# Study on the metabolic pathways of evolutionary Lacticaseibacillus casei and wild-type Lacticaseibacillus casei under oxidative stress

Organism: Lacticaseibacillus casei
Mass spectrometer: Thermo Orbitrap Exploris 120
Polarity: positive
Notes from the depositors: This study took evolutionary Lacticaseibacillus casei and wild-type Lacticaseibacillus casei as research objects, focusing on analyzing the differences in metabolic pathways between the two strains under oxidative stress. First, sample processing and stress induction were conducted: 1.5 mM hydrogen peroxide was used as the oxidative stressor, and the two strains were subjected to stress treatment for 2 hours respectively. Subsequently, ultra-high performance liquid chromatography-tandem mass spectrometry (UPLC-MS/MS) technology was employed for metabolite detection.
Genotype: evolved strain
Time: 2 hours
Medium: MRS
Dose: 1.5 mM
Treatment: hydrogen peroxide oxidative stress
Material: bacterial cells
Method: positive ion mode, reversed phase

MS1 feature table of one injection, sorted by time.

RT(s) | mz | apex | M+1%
232 | 691.7332 | 2.2e6 | -
232 | 85.0501 | 1.7e6 | -
232 | 521.9852 | 8.0e6 | 74
232 | 413.2566 | 6.8e6 | 36
232 | 421.7698 | 5.1e6 | 57
232 | 463.7799 | 4.7e6 | 35
232 | 566.8376 | 3.9e6 | 45
232 | 529.3127 | 3.2e6 | 87
232 | 736.7681 | 2.6e6 | 113
232 | 842.5314 | 2.5e6 | -
232 | 86.9420 | 2.0e6 | -
232 | 766.1195 | 1.9e6 | -
232 | 776.9477 | 1.8e6 | -
232 | 527.6606 | 1.2e7 | 75
232 | 533.3403 | 7.9e6 | 47
232 | 784.9518 | 7.5e6 | 90
232 | 806.9651 | 6.4e6 | 86
232 | 524.8271 | 6.0e6 | -
232 | 559.3317 | 5.2e6 | -
232 | 581.3434 | 5.1e6 | 55
232 | 516.8160 | 3.4e6 | 92
232 | 575.8518 | 3.0e6 | -
232 | 243.1127 | 1.9e6 | -
233 | 536.6606 | 7.8e6 | 99
233 | 531.6536 | 7.4e6 | -
233 | 703.9079 | 5.0e6 | 68
233 | 477.2790 | 3.9e6 | 47
233 | 543.9879 | 3.9e6 | 95
233 | 682.3966 | 3.4e6 | -
233 | 598.3727 | 2.9e6 | 70
233 | 720.7502 | 2.2e6 | -
233 | 542.3362 | 1.2e7 | 73
233 | 551.3362 | 9.7e6 | 68
233 | 817.9872 | 9.5e6 | 102
233 | 555.3535 | 5.8e6 | 62
233 | 452.2957 | 5.7e6 | 41
233 | 83.0604 | 4.9e6 | -
233 | 538.3303 | 4.5e6 | 59
233 | 546.8403 | 4.0e6 | -
233 | 443.7832 | 4.0e6 | -
